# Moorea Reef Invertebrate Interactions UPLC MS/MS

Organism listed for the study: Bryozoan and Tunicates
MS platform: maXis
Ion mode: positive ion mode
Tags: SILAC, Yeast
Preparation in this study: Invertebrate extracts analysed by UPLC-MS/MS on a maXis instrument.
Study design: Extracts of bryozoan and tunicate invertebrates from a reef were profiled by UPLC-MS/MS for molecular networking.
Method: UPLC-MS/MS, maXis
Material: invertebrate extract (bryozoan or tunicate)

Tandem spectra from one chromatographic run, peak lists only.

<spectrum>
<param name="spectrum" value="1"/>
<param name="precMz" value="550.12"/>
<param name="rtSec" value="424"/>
<mzs>289.65 378.28 409.30 509.09 510.09 510.09 511.09 512.09 519.01 527.11</mzs>
<intensities>8 8 9 100 24 23 40 21 9 15</intensities>
</spectrum>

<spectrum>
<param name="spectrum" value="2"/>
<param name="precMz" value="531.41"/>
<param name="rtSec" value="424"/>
<mzs>228.23 229.23 256.26 259.17 263.15 274.27 305.24 473.29 474.30 531.40</mzs>
<intensities>100 25 42 15 13 13 14 12 14 46</intensities>
</spectrum>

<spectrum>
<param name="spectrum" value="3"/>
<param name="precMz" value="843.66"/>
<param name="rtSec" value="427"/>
<mzs>80.38 133.10 137.14 204.08 244.99 583.50 751.65 780.53 784.59 843.65</mzs>
<intensities>45 56 46 85 51 58 52 43 74 100</intensities>
</spectrum>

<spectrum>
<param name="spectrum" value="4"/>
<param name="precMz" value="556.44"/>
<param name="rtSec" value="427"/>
<mzs>72.79 195.14 256.26 284.30 285.30 330.89 335.59 349.17 513.07 556.43</mzs>
<intensities>17 18 100 32 23 17 17 16 19 23</intensities>
</spectrum>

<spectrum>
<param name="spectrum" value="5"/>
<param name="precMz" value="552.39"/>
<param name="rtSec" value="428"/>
<mzs>146.98 250.66 256.26 284.29 301.24 355.83 368.46 388.64 409.44 552.39</mzs>
<intensities>47 48 93 75 48 44 58 49 51 100</intensities>
</spectrum>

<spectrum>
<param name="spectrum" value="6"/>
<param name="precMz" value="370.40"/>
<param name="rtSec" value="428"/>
<mzs>107.08 184.08 199.97 258.29 296.28 307.56 312.33 324.32 344.21 370.40</mzs>
<intensities>25 25 28 26 29 31 36 25 25 100</intensities>
</spectrum>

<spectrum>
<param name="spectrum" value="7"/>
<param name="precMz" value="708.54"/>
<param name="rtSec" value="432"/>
<mzs>104.10 151.15 162.07 164.01 184.07 185.08 285.17 290.19 505.05 697.48</mzs>
<intensities>10 11 11 10 100 18 12 10 11 10</intensities>
</spectrum>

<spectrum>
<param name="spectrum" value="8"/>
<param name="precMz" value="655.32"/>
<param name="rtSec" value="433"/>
<mzs>117.98 226.96 227.95 267.13 323.18 344.17 471.24 494.76 581.25 655.33</mzs>
<intensities>51 51 50 87 87 55 71 53 61 100</intensities>
</spectrum>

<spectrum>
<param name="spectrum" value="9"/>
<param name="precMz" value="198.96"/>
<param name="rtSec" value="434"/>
<mzs>104.42 117.30 120.95 122.95 145.95 156.97 158.98 159.96 174.97 179.00</mzs>
<intensities>38 30 70 42 32 35 32 38 100 33</intensities>
</spectrum>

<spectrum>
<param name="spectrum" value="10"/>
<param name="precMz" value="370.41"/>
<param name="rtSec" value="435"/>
<mzs>156.17 174.18 175.19 202.21 258.28 287.17 304.18 322.29 353.40 370.40</mzs>
<intensities>5 10 6 8 8 5 5 5 7 100</intensities>
</spectrum>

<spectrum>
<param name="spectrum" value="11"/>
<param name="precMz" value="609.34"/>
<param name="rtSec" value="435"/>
<mzs>149.02 273.64 277.17 496.83 578.81 606.43 607.32 607.43 609.27 609.34</mzs>
<intensities>25 32 26 30 27 28 28 26 29 100</intensities>
</spectrum>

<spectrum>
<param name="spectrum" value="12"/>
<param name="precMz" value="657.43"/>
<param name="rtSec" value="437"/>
<mzs>249.11 259.17 267.12 285.12 323.18 324.19 379.26 433.22 471.23 602.39</mzs>
<intensities>22 43 100 29 52 34 23 22 30 23</intensities>
</spectrum>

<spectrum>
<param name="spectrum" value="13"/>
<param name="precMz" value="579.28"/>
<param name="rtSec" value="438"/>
<mzs>175.12 216.56 217.99 284.29 352.19 404.27 535.17 576.40 579.27 579.48</mzs>
<intensities>56 56 54 57 71 62 54 77 100 70</intensities>
</spectrum>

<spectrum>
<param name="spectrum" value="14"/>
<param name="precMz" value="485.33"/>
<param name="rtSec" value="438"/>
<mzs>111.08 162.04 244.64 256.26 309.21 311.65 318.98 421.32 428.85 485.32</mzs>
<intensities>41 40 38 100 40 39 36 39 41 50</intensities>
</spectrum>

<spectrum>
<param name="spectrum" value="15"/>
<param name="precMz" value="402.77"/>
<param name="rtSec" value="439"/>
<mzs>166.07 260.66 271.63 292.90 341.18 342.18 343.20 359.19 361.20 400.37</mzs>
<intensities>21 21 22 20 100 27 58 22 43 24</intensities>
</spectrum>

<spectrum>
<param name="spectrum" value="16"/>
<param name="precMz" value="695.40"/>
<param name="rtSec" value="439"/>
<mzs>177.16 184.00 184.07 186.08 265.25 379.33 380.34 397.34 517.42 695.39</mzs>
<intensities>12 12 100 12 14 12 16 29 12 17</intensities>
</spectrum>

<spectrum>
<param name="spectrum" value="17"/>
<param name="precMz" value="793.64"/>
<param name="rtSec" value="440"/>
<mzs>138.55 184.07 185.08 312.29 731.49 732.50 788.55 790.57 791.57 793.65</mzs>
<intensities>5 100 6 5 10 8 6 13 7 7</intensities>
</spectrum>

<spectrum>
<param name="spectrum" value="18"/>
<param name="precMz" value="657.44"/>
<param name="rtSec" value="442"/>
<mzs>121.10 130.18 209.14 259.17 267.12 323.18 433.19 527.30 583.40 653.90</mzs>
<intensities>40 43 42 75 74 100 54 87 41 40</intensities>
</spectrum>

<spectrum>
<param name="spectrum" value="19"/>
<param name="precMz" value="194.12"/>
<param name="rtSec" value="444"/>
<mzs>93.08 98.52 110.07 121.10 131.00 149.01 149.05 174.97 191.01</mzs>
<intensities>55 62 52 46 100 43 55 41 54</intensities>
</spectrum>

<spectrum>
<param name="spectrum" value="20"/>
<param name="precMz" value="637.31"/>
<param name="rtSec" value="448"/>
<mzs>107.06 243.41 295.10 304.26 353.27 393.08 525.18 526.19 581.24 582.24</mzs>
<intensities>23 24 29 42 71 37 49 28 100 46</intensities>
</spectrum>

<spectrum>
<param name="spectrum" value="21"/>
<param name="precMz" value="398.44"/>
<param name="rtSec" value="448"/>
<mzs>107.08 112.68 117.07 118.97 125.07 151.17 163.02 230.25 262.65 398.43</mzs>
<intensities>22 22 24 25 23 25 24 39 25 100</intensities>
</spectrum>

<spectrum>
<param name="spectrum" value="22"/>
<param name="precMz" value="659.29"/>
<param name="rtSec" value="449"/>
<mzs>267.12 268.12 297.24 323.19 324.18 415.17 471.23 527.30 548.82 659.28</mzs>
<intensities>73 35 24 100 52 44 27 23 24 98</intensities>
</spectrum>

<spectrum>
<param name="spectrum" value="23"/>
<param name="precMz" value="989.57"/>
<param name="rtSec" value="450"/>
<mzs>204.08 351.24 527.20 530.90 623.74 659.29 660.29 691.53 806.26 888.76</mzs>
<intensities>22 24 23 25 24 100 43 25 30 25</intensities>
</spectrum>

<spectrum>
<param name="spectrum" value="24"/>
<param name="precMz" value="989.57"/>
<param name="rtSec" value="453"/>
<mzs>336.18 350.20 353.27 449.31 468.16 570.22 659.29 660.29 661.29 662.30</mzs>
<intensities>19 17 35 16 15 20 100 71 44 17</intensities>
</spectrum>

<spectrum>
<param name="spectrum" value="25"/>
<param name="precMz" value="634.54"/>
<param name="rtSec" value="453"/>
<mzs>259.19 304.26 304.30 353.26 393.08 525.18 526.18 581.24 582.25 582.30</mzs>
<intensities>23 35 12 47 51 37 15 100 25 13</intensities>
</spectrum>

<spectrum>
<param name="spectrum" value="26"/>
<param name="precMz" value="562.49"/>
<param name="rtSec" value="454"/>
<mzs>137.14 219.17 228.14 282.91 284.29 285.30 337.86 408.49 506.42 562.48</mzs>
<intensities>18 36 16 21 69 23 16 20 16 100</intensities>
</spectrum>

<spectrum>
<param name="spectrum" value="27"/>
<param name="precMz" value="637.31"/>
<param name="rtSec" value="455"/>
<mzs>184.08 259.19 304.26 353.27 393.08 525.17 526.18 581.24 582.25 637.30</mzs>
<intensities>10 15 18 17 21 25 10 100 21 34</intensities>
</spectrum>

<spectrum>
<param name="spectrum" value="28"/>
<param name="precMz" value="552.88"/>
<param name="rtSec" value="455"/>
<mzs>184.07 339.22 389.73 391.76 406.75 430.37 498.49 503.16 550.31 553.26</mzs>
<intensities>23 17 17 18 18 20 17 18 18 100</intensities>
</spectrum>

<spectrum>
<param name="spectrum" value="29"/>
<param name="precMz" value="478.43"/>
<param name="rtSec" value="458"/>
<mzs>52.84 104.11 162.94 184.20 200.20 266.67 284.16 284.22 433.23 438.23</mzs>
<intensities>23 24 30 23 100 25 25 27 24 23</intensities>
</spectrum>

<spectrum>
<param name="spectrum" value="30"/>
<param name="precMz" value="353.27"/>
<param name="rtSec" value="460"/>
<mzs>112.03 131.00 134.99 223.05 262.24 295.20 301.79 313.20 331.21 332.21</mzs>
<intensities>53 100 54 70 63 54 57 71 78 58</intensities>
</spectrum>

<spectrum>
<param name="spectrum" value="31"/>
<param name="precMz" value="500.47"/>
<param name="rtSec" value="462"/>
<mzs>199.21 227.20 228.20 244.23 271.15 283.26 289.64 303.13 317.19 500.47</mzs>
<intensities>30 29 30 69 34 56 30 31 28 100</intensities>
</spectrum>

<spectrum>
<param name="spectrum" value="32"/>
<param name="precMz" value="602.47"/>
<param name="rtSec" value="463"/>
<mzs>107.05 159.05 220.94 256.26 257.21 284.30 300.29 464.36 498.25 602.46</mzs>
<intensities>26 23 20 24 19 22 72 19 22 100</intensities>
</spectrum>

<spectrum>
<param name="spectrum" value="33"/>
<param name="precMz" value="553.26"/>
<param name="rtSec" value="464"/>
<mzs>123.12 127.52 204.08 241.00 256.26 272.05 329.00 341.18 553.25 553.37</mzs>
<intensities>16 15 14 15 44 15 15 15 100 18</intensities>
</spectrum>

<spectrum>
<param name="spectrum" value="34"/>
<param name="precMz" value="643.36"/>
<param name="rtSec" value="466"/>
<mzs>168.08 202.12 312.33 361.21 370.87 412.36 429.33 458.36 502.80 561.39</mzs>
<intensities>38 34 38 38 41 47 39 100 35 45</intensities>
</spectrum>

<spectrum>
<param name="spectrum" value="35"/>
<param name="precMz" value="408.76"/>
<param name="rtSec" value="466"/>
<mzs>147.12 174.13 184.08 185.07 260.24 268.63 341.18 343.19 349.29 406.34</mzs>
<intensities>68 53 90 54 53 55 100 56 55 61</intensities>
</spectrum>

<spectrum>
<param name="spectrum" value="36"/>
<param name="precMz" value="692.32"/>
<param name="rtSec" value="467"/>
<mzs>184.07 312.28 549.49 549.52 550.48 638.33 689.48 690.54 692.32 692.56</mzs>
<intensities>90 28 38 33 41 40 30 30 74 100</intensities>
</spectrum>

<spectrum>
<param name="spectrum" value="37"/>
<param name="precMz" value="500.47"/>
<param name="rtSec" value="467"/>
<mzs>136.06 137.10 137.24 200.20 244.23 245.23 262.23 283.26 284.27 500.46</mzs>
<intensities>18 20 19 43 100 31 19 69 26 64</intensities>
</spectrum>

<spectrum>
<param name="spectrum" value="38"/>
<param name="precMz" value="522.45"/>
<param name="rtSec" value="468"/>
<mzs>95.15 121.10 150.55 244.23 245.23 292.90 341.19 430.81 465.35 522.45</mzs>
<intensities>35 32 34 100 42 31 44 35 31 68</intensities>
</spectrum>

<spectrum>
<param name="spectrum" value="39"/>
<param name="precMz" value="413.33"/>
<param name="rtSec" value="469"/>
<mzs>107.87 139.53 184.07 227.03 240.10 252.15 257.19 262.65 325.20 413.32</mzs>
<intensities>29 37 62 29 31 29 30 30 50 100</intensities>
</spectrum>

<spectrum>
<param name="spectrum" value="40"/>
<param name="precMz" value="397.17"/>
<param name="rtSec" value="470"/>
<mzs>65.55 147.12 153.06 175.15 268.65 287.18 311.19 343.20 381.17 396.79</mzs>
<intensities>91 71 73 75 75 71 83 100 81 79</intensities>
</spectrum>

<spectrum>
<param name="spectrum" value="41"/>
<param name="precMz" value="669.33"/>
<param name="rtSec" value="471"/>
<mzs>257.18 313.11 369.18 392.16 557.21 559.20 613.27 669.34 669.42 669.45</mzs>
<intensities>44 92 59 41 46 46 63 100 41 48</intensities>
</spectrum>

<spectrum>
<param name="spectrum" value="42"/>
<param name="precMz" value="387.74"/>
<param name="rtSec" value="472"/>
<mzs>145.11 161.96 165.99 219.17 291.12 324.32 340.17 341.18 356.13 378.28</mzs>
<intensities>19 19 19 26 19 20 19 100 21 22</intensities>
</spectrum>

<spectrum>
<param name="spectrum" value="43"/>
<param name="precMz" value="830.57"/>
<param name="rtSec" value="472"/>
<mzs>107.25 125.33 184.07 231.02 265.25 348.21 742.29 788.59 828.57 828.61</mzs>
<intensities>8 7 100 10 7 8 7 7 7 18</intensities>
</spectrum>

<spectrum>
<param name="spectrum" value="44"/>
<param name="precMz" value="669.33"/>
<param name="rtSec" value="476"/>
<mzs>283.10 313.12 335.92 339.17 369.18 370.18 557.21 613.27 614.27 669.33</mzs>
<intensities>21 49 18 38 53 24 40 74 19 100</intensities>
</spectrum>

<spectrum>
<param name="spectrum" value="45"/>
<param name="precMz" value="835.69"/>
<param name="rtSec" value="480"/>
<mzs>104.11 120.08 184.07 184.10 185.08 186.08 650.52 659.27 835.60 835.69</mzs>
<intensities>6 5 100 7 11 8 7 6 8 15</intensities>
</spectrum>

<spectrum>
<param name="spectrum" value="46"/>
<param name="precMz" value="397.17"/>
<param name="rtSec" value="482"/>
<mzs>138.57 147.12 184.07 237.73 271.06 280.58 313.20 315.16 338.12 365.14</mzs>
<intensities>35 100 34 33 41 33 44 49 42 33</intensities>
</spectrum>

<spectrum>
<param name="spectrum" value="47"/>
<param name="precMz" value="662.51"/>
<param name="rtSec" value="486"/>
<mzs>95.08 184.07 297.24 311.25 314.30 407.76 409.28 521.49 522.49 523.51</mzs>
<intensities>40 80 49 30 22 26 24 100 27 30</intensities>
</spectrum>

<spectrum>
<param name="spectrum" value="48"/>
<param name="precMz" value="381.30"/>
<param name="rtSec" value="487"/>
<mzs>95.09 125.00 184.07 263.18 300.07 300.29 313.20 325.21 331.22 343.19</mzs>
<intensities>31 38 100 29 28 34 43 30 56 50</intensities>
</spectrum>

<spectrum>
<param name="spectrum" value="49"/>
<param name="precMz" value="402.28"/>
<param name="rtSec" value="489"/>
<mzs>91.27 104.11 184.07 261.15 261.21 341.20 343.19 363.18 400.38 402.27</mzs>
<intensities>68 82 100 71 67 72 86 95 65 68</intensities>
</spectrum>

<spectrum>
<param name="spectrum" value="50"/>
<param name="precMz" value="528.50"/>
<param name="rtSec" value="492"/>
<mzs>244.22 263.13 272.26 283.26 284.27 311.29 312.30 402.27 467.46 528.50</mzs>
<intensities>64 15 60 58 26 34 17 15 18 100</intensities>
</spectrum>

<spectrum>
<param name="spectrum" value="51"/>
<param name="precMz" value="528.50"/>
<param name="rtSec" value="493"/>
<mzs>244.23 272.26 273.26 283.14 283.26 311.29 312.29 330.25 464.35 528.50</mzs>
<intensities>39 26 17 10 39 25 13 10 13 100</intensities>
</spectrum>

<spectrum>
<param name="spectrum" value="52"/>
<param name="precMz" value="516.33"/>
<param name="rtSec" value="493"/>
<mzs>148.59 158.96 248.13 266.14 284.30 303.30 341.18 404.19 456.31 516.32</mzs>
<intensities>36 36 50 100 60 35 44 69 60 96</intensities>
</spectrum>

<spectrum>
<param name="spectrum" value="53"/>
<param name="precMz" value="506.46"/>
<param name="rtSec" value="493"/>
<mzs>200.20 228.23 230.24 237.10 245.16 256.26 358.24 378.31 461.32 506.45</mzs>
<intensities>100 89 17 20 19 48 18 19 18 76</intensities>
</spectrum>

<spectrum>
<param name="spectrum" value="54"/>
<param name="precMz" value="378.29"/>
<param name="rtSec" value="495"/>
<mzs>112.03 131.00 184.07 245.16 245.66 250.71 292.19 305.51 361.20 378.29</mzs>
<intensities>55 100 48 88 82 51 48 54 64 62</intensities>
</spectrum>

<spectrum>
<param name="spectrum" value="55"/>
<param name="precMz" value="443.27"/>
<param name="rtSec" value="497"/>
<mzs>150.53 202.97 256.65 261.16 323.22 341.24 342.19 359.25 360.25 405.11</mzs>
<intensities>23 23 27 22 27 100 25 75 26 23</intensities>
</spectrum>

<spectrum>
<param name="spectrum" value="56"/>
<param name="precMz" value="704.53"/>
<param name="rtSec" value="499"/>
<mzs>184.07 185.08 186.08 226.95 251.23 325.27 339.29 364.26 562.53 704.55</mzs>
<intensities>100 8 5 9 7 12 11 7 6 6</intensities>
</spectrum>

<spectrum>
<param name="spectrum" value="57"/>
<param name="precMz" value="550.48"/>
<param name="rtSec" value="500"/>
<mzs>109.10 184.07 244.23 245.13 245.24 297.25 347.28 378.23 402.28 550.48</mzs>
<intensities>33 32 83 28 26 26 30 32 49 100</intensities>
</spectrum>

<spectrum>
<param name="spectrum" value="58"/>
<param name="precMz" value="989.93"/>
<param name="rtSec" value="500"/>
<mzs>151.11 462.21 506.46 506.51 507.31 507.46 509.46 605.55 787.59 941.57</mzs>
<intensities>18 19 100 19 16 37 15 16 16 16</intensities>
</spectrum>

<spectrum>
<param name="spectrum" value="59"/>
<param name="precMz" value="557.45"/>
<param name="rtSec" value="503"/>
<mzs>245.66 376.90 378.29 378.79 379.29 382.58 397.25 443.28 474.34 555.51</mzs>
<intensities>9 9 100 57 18 8 9 9 9 8</intensities>
</spectrum>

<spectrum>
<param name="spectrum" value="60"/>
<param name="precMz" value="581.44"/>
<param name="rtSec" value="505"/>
<mzs>115.07 184.08 219.18 228.05 263.12 284.30 402.76 411.28 512.79 581.44</mzs>
<intensities>100 85 98 79 79 81 85 77 82 77</intensities>
</spectrum>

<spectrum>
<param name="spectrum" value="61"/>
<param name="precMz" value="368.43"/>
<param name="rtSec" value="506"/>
<mzs>56.92 125.00 138.14 184.07 186.08 196.64 201.16 282.28 310.25 368.42</mzs>
<intensities>9 9 8 7 7 7 9 7 8 100</intensities>
</spectrum>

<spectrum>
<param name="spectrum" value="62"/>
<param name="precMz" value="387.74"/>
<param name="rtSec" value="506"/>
<mzs>105.94 149.02 184.08 197.98 227.67 295.22 317.18 335.19 341.18 380.25</mzs>
<intensities>45 45 83 44 50 46 85 46 100 47</intensities>
</spectrum>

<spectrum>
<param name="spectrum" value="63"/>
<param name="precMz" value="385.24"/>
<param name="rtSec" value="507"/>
<mzs>101.96 113.05 125.00 137.13 147.53 166.06 184.07 217.15 239.18 311.21</mzs>
<intensities>33 34 46 34 33 45 100 36 50 32</intensities>
</spectrum>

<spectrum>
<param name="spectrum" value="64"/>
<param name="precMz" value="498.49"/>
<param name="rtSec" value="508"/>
<mzs>214.22 256.27 269.25 270.24 270.28 283.30 311.29 366.87 402.28 498.49</mzs>
<intensities>54 80 100 74 51 85 81 55 63 75</intensities>
</spectrum>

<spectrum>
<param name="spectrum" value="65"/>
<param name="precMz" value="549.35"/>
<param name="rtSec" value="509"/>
<mzs>125.00 139.08 216.83 220.93 235.93 305.17 311.30 433.26 549.34 549.58</mzs>
<intensities>53 37 38 42 38 38 38 38 100 44</intensities>
</spectrum>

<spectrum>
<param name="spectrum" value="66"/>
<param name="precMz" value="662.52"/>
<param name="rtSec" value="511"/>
<mzs>94.92 179.05 195.22 210.11 311.20 521.49 521.57 522.49 660.50 660.59</mzs>
<intensities>31 27 36 29 32 100 30 37 27 49</intensities>
</spectrum>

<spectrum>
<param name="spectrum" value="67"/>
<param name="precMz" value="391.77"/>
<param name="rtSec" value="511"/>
<mzs>75.84 104.10 208.01 263.17 303.19 309.77 319.19 362.27 373.37 390.26</mzs>
<intensities>48 44 45 49 60 45 100 56 56 48</intensities>
</spectrum>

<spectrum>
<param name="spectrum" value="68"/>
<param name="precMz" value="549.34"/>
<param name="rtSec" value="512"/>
<mzs>154.72 185.10 225.08 377.18 402.28 416.29 436.30 546.39 547.38 549.33</mzs>
<intensities>56 52 79 51 54 64 47 56 72 100</intensities>
</spectrum>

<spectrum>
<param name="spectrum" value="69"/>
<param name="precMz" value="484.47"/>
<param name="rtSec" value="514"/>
<mzs>174.09 200.20 228.23 261.22 283.26 307.22 311.30 312.30 359.32 482.21</mzs>
<intensities>24 59 44 27 22 23 100 24 28 25</intensities>
</spectrum>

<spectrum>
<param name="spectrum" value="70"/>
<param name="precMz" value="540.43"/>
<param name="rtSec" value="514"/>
<mzs>69.10 257.27 262.05 291.17 297.66 377.26 411.22 429.03 540.43 540.57</mzs>
<intensities>25 17 21 19 16 18 17 17 100 21</intensities>
</spectrum>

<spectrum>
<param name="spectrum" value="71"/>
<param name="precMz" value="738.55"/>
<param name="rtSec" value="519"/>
<mzs>184.07 185.08 359.26 360.26 378.28 595.51 596.51 597.52 598.53 738.53</mzs>
<intensities>100 6 16 5 4 4 5 17 6 4</intensities>
</spectrum>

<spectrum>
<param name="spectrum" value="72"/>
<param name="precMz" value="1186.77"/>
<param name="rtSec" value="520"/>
<mzs>407.09 490.95 528.07 534.49 534.77 535.49 536.50 636.45 767.56 826.56</mzs>
<intensities>7 8 8 100 8 29 28 11 10 8</intensities>
</spectrum>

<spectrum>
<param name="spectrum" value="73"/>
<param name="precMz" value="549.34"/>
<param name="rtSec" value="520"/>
<mzs>142.94 183.07 207.06 225.07 226.08 282.15 298.34 489.31 491.34 549.33</mzs>
<intensities>55 55 77 100 58 57 58 80 59 95</intensities>
</spectrum>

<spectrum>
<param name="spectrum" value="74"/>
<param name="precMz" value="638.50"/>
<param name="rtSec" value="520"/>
<mzs>111.11 148.03 149.71 187.15 250.18 336.32 338.34 636.52 638.50 638.57</mzs>
<intensities>11 11 11 11 12 23 16 13 100 11</intensities>
</spectrum>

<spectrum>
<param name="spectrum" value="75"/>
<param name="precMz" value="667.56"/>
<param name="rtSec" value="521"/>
<mzs>63.22 115.08 184.07 333.29 351.30 352.29 369.31 387.32 664.41 667.56</mzs>
<intensities>28 100 25 31 81 31 48 30 30 44</intensities>
</spectrum>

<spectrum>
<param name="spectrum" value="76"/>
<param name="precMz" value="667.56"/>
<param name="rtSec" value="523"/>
<mzs>115.09 116.07 184.07 280.22 297.13 333.28 351.30 352.30 369.31 667.56</mzs>
<intensities>42 17 32 17 17 25 100 21 61 24</intensities>
</spectrum>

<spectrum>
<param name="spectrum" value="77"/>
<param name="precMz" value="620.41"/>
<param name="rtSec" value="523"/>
<mzs>89.13 124.08 144.08 253.30 335.25 339.34 344.32 385.34 558.23 620.41</mzs>
<intensities>50 57 59 55 50 61 54 50 49 100</intensities>
</spectrum>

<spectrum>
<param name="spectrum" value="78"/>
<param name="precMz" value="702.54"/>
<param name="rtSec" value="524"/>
<mzs>158.97 184.07 185.07 226.95 229.43 279.27 325.27 339.29 340.29 364.26</mzs>
<intensities>8 100 12 17 8 10 23 39 13 8</intensities>
</spectrum>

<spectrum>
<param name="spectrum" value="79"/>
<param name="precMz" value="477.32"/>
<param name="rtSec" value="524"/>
<mzs>134.87 153.07 183.12 198.91 341.23 369.23 387.25 433.39 473.29 477.32</mzs>
<intensities>21 19 19 20 25 18 23 18 23 100</intensities>
</spectrum>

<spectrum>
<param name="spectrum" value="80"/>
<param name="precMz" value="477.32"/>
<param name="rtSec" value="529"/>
<mzs>153.05 170.51 171.06 253.07 305.17 365.19 417.29 418.30 474.32 477.32</mzs>
<intensities>100 14 41 16 23 39 14 16 17 83</intensities>
</spectrum>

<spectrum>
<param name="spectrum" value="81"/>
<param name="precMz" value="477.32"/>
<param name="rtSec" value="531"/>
<mzs>135.04 153.05 154.06 171.06 253.06 365.19 417.29 418.30 419.29 477.32</mzs>
<intensities>12 73 27 90 24 55 11 11 10 100</intensities>
</spectrum>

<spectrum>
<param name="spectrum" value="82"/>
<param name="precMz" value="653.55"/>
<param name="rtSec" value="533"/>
<mzs>98.44 101.07 319.28 337.29 338.27 339.27 355.29 356.30 374.30 653.55</mzs>
<intensities>33 36 62 87 100 53 63 43 33 50</intensities>
</spectrum>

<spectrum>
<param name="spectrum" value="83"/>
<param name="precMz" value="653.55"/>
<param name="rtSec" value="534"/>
<mzs>101.07 110.93 145.06 326.63 337.28 338.27 339.27 340.27 355.30 653.54</mzs>
<intensities>40 24 35 23 89 100 33 29 62 31</intensities>
</spectrum>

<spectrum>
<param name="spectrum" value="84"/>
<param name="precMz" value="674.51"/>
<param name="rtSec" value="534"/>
<mzs>76.73 106.24 169.71 177.17 311.26 312.26 312.28 313.27 339.29 364.26</mzs>
<intensities>14 12 12 16 100 20 14 46 17 23</intensities>
</spectrum>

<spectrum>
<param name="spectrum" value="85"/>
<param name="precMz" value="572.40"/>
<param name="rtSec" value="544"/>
<mzs>159.12 185.15 235.13 248.13 400.24 462.30 477.40 569.85 570.54 572.39</mzs>
<intensities>22 22 28 31 37 22 22 22 27 100</intensities>
</spectrum>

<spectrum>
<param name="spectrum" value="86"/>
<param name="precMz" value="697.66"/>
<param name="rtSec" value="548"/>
<mzs>226.95 311.26 339.29 360.22 360.32 361.33 362.33 386.24 561.53 653.44</mzs>
<intensities>8 7 15 5 100 21 5 7 6 8</intensities>
</spectrum>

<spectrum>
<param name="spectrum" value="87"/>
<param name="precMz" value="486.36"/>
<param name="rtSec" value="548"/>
<mzs>65.93 228.22 262.11 313.20 363.31 374.23 375.24 445.32 467.17 486.35</mzs>
<intensities>17 14 22 15 14 86 26 15 14 100</intensities>
</spectrum>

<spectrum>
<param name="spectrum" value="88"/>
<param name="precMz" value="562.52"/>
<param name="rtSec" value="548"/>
<mzs>67.93 158.96 226.95 256.26 257.27 284.29 285.30 288.92 390.13 562.52</mzs>
<intensities>12 13 30 100 34 71 11 12 13 56</intensities>
</spectrum>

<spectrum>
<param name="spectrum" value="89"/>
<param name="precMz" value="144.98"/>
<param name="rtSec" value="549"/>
<mzs>103.96 105.95 121.97 123.97 131.96</mzs>
<intensities>100 52 90 69 56</intensities>
</spectrum>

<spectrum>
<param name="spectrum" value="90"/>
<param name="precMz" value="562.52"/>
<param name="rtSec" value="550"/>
<mzs>143.19 220.94 226.95 256.22 256.26 257.27 284.29 285.30 562.52 562.58</mzs>
<intensities>9 12 15 10 100 25 31 20 58 11</intensities>
</spectrum>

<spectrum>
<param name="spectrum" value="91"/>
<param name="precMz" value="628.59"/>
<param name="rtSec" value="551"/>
<mzs>90.98 115.09 135.12 148.12 220.93 312.30 344.32 577.38 628.43 628.58</mzs>
<intensities>28 40 36 32 29 49 42 29 31 100</intensities>
</spectrum>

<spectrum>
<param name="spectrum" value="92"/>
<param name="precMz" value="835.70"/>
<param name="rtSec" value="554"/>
<mzs>58.13 184.07 185.08 204.08 226.95 294.95 430.92 766.57 769.49 835.69</mzs>
<intensities>7 100 14 11 10 7 8 7 8 7</intensities>
</spectrum>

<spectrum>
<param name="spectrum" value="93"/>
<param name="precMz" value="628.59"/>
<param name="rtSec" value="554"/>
<mzs>52.06 274.26 300.28 344.32 352.30 609.56 625.64 626.62 628.59 628.67</mzs>
<intensities>15 19 21 23 15 15 16 20 100 16</intensities>
</spectrum>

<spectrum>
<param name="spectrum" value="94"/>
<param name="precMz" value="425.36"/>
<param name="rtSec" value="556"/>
<mzs>135.04 184.08 196.06 220.93 326.10 339.21 380.24 383.18 425.31 425.36</mzs>
<intensities>24 23 22 24 19 25 21 19 24 100</intensities>
</spectrum>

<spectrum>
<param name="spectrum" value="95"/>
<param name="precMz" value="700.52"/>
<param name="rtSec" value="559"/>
<mzs>184.07 226.95 256.26 279.27 337.27 339.29 340.29 362.93 364.26 700.52</mzs>
<intensities>25 35 71 23 37 100 24 34 40 92</intensities>
</spectrum>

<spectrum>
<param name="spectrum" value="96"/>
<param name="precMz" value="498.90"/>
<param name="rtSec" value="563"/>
<mzs>52.12 151.02 158.97 159.98 161.97 226.95 241.27 276.63 485.37 496.35</mzs>
<intensities>32 27 100 42 27 70 33 30 28 27</intensities>
</spectrum>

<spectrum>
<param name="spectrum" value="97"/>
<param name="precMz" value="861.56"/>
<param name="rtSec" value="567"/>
<mzs>362.93 415.18 430.92 441.29 442.30 527.30 528.31 581.23 637.30 858.62</mzs>
<intensities>36 44 41 61 59 100 46 58 45 47</intensities>
</spectrum>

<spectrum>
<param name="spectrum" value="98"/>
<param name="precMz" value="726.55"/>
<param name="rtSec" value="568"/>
<mzs>164.01 165.01 184.07 279.26 361.27 523.51 585.52 586.53 669.48 681.49</mzs>
<intensities>20 19 100 17 24 16 86 63 17 25</intensities>
</spectrum>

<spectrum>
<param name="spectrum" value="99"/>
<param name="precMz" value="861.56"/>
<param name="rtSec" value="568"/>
<mzs>102.44 147.01 184.07 415.18 441.30 472.24 527.30 581.23 858.59 858.63</mzs>
<intensities>38 47 39 54 41 52 100 38 45 37</intensities>
</spectrum>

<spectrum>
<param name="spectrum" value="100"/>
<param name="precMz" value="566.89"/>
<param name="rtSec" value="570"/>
<mzs>158.96 197.13 226.95 256.22 281.13 283.28 284.29 469.23 564.38 566.55</mzs>
<intensities>100 21 97 21 22 24 23 22 25 25</intensities>
</spectrum>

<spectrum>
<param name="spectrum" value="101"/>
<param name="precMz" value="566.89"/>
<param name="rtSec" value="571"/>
<mzs>158.96 174.32 226.95 362.92 437.31 447.27 516.50 564.52 564.87 565.37</mzs>
<intensities>25 16 100 16 15 15 16 21 21 16</intensities>
</spectrum>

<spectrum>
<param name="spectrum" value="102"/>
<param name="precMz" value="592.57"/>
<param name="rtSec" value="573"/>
<mzs>103.79 179.71 184.46 283.26 336.33 337.33 396.22 589.41 592.42 592.57</mzs>
<intensities>23 19 21 64 72 34 19 25 26 100</intensities>
</spectrum>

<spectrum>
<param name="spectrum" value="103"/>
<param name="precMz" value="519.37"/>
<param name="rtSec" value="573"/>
<mzs>185.09 322.19 339.95 407.24 408.24 409.26 506.67 517.39 517.45 519.36</mzs>
<intensities>13 13 13 45 39 14 13 22 13 100</intensities>
</spectrum>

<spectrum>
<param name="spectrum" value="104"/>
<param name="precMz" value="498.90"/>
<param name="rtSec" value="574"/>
<mzs>64.56 84.88 109.10 153.84 158.96 159.97 226.95 298.92 305.72 417.39</mzs>
<intensities>30 30 25 27 100 29 35 39 34 28</intensities>
</spectrum>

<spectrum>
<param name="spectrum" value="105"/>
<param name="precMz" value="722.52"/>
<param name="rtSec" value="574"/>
<mzs>139.39 164.01 184.07 186.08 330.28 585.52 679.47 681.48 718.47 722.50</mzs>
<intensities>29 49 100 33 35 82 30 27 40 53</intensities>
</spectrum>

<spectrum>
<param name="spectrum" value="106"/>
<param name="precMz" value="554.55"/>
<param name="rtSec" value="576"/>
<mzs>216.92 270.28 283.26 284.29 285.30 298.27 311.29 312.30 551.63 554.55</mzs>
<intensities>16 27 48 12 16 15 100 18 15 49</intensities>
</spectrum>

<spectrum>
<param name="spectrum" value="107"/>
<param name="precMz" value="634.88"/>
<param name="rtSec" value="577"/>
<mzs>47.84 158.96 226.95 233.17 253.11 301.23 345.21 362.94 380.34 507.49</mzs>
<intensities>13 21 100 11 11 12 14 11 13 13</intensities>
</spectrum>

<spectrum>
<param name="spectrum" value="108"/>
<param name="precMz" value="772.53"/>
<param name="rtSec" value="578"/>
<mzs>146.98 164.01 184.07 185.08 226.95 565.54 729.47 770.49 772.52 772.61</mzs>
<intensities>12 16 100 17 24 12 17 12 12 13</intensities>
</spectrum>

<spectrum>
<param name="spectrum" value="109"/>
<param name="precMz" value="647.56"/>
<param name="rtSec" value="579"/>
<mzs>112.84 131.96 226.95 233.15 261.15 423.19 509.49 510.50 647.45 647.56</mzs>
<intensities>20 19 41 26 19 21 21 22 100 47</intensities>
</spectrum>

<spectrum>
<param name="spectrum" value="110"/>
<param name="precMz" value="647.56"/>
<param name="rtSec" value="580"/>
<mzs>80.68 310.92 318.22 341.36 448.39 535.32 633.79 645.39 647.45 647.55</mzs>
<intensities>14 15 19 24 15 21 16 21 85 100</intensities>
</spectrum>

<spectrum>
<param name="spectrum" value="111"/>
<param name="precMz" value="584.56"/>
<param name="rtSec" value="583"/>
<mzs>158.97 256.16 256.26 283.26 284.30 300.28 328.32 329.33 527.45 584.56</mzs>
<intensities>17 11 23 17 11 11 12 13 12 100</intensities>
</spectrum>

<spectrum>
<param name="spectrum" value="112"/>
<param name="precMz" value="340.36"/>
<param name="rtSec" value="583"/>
<mzs>59.26 97.10 113.06 116.11 148.12 181.10 185.15 196.12 217.45 340.36</mzs>
<intensities>19 37 34 41 19 21 28 34 39 100</intensities>
</spectrum>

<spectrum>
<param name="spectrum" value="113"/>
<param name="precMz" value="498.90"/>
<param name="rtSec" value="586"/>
<mzs>53.07 90.98 124.52 135.05 158.96 226.95 351.17 441.31 497.31 497.34</mzs>
<intensities>23 20 24 21 51 100 25 22 29 21</intensities>
</spectrum>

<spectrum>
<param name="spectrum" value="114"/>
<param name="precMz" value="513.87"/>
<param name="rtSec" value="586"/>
<mzs>228.23 242.93 263.12 310.93 419.93 433.32 470.32 483.78 513.51 513.87</mzs>
<intensities>37 57 33 30 39 41 47 30 94 100</intensities>
</spectrum>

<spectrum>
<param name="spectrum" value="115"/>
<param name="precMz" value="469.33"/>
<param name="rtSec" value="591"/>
<mzs>116.05 155.07 158.96 175.07 237.14 464.35 469.24 469.27 469.33 469.38</mzs>
<intensities>26 32 34 24 27 22 24 29 100 26</intensities>
</spectrum>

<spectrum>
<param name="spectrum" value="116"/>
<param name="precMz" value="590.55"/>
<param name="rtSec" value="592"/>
<mzs>218.91 237.11 256.29 283.26 284.29 312.33 338.34 433.22 588.57 590.55</mzs>
<intensities>18 31 25 22 73 77 32 19 19 100</intensities>
</spectrum>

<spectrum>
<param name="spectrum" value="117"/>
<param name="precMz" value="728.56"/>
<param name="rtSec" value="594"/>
<mzs>48.83 109.15 180.23 184.07 363.29 563.53 588.49 669.49 670.49 728.55</mzs>
<intensities>34 38 36 91 56 36 31 37 31 100</intensities>
</spectrum>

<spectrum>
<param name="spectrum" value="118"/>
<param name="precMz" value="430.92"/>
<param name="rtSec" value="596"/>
<mzs>48.12 49.27 121.97 158.96 164.11 205.04 226.95 226.98 429.31 431.26</mzs>
<intensities>32 42 35 100 43 41 73 42 43 46</intensities>
</spectrum>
